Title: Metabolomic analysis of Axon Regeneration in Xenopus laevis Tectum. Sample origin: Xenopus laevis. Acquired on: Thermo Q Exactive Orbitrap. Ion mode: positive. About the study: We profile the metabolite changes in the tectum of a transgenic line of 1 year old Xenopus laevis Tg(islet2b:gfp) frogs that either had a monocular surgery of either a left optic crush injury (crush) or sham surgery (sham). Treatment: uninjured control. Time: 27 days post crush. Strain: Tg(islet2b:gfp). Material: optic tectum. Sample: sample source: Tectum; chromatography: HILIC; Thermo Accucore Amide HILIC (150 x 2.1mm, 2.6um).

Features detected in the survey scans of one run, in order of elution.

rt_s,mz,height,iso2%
132,628.1921,1.0e5,-
132,308.2783,1.0e5,-
132,477.3080,9.7e4,-
132,436.2622,9.7e4,-
132,207.1584,9.6e4,-
132,378.3563,9.6e4,-
132,663.4506,9.2e4,-
132,457.2924,9.2e4,-
132,79.0421,8.6e4,-
132,786.4733,8.6e4,-
132,364.3407,8.5e4,-
132,96.0576,8.5e4,-
132,108.0682,8.4e4,-
133,71.0245,5.0e5,-
133,867.5224,4.5e5,-
133,100.0394,2.3e5,-
133,197.0937,1.7e5,-
133,586.4500,1.3e5,-
134,102.1278,5.2e5,-
135,152.0813,1.5e5,-
135,77.0713,1.2e5,-
135,86.0240,1.2e5,-
138,167.1537,1.0e6,-
138,217.1039,3.1e5,-
138,144.9816,2.8e5,-
138,261.1298,2.4e5,-
138,607.9461,1.8e5,-
138,83.0680,1.1e5,-
138,103.0584,1.0e5,-
139,222.1691,5.1e5,-
139,410.3459,1.5e5,-
140,284.3402,1.5e5,-
141,195.1220,1.0e6,-
141,69.0452,6.3e5,-
141,219.0942,1.4e5,-
141,568.3401,1.2e5,-
141,283.1739,1.1e5,-
141,604.3514,9.5e4,-
141,226.1276,8.5e4,-
141,220.1172,8.4e4,-
142,440.4080,1.2e6,5
142,388.2524,1.1e6,-
142,432.2786,7.9e5,-
142,208.1172,6.7e5,-
142,468.4393,6.6e5,-
142,476.3047,5.9e5,-
142,239.1479,3.9e5,-
142,416.2261,3.6e5,-
142,148.0963,3.3e5,-
142,654.3952,2.6e5,-
142,284.3215,2.0e5,-
142,190.1067,1.9e5,-
142,320.2934,1.6e5,-
142,116.0319,1.3e5,-
142,241.1829,9.6e4,-
142,358.2572,9.1e4,-
143,308.2418,4.1e5,-
143,285.2090,9.0e4,-
144,125.1071,1.2e6,-
144,698.4213,2.1e5,-
144,560.3255,1.3e5,-
144,372.2576,1.1e5,-
144,356.2780,1.0e5,-
147,84.0811,2.3e5,-
149,83.0563,3.0e5,-
150,296.2935,1.3e5,-
151,462.2961,9.9e4,-
151,143.0810,9.1e4,-
154,352.1810,1.3e6,-
154,318.2909,1.2e6,31
154,330.2261,1.2e6,-
154,100.1122,1.2e6,-
154,240.1796,1.1e6,-
154,69.0452,1.0e6,-
154,360.3609,8.0e5,-
154,84.0577,6.1e5,-
154,146.1170,5.7e5,-
154,130.1587,5.6e5,-
154,228.2677,5.3e5,-
154,488.3562,5.3e5,-
154,139.0497,5.2e5,-
154,271.2733,4.8e5,-
154,299.3045,4.7e5,-
154,520.3307,4.6e5,-
154,532.3822,4.5e5,-
154,141.1381,4.3e5,-
154,522.3172,4.3e5,-
154,258.2781,4.3e5,-
154,314.3040,4.2e5,-
154,566.3432,4.1e5,-
154,313.3199,4.0e5,-
154,282.3144,3.9e5,-
154,444.3301,3.8e5,-
154,346.3089,3.8e5,-
154,610.3692,3.6e5,-
154,576.4083,3.6e5,-
154,564.3567,3.5e5,-
154,88.1124,3.4e5,-
154,285.2889,3.4e5,-
154,182.1897,3.3e5,-
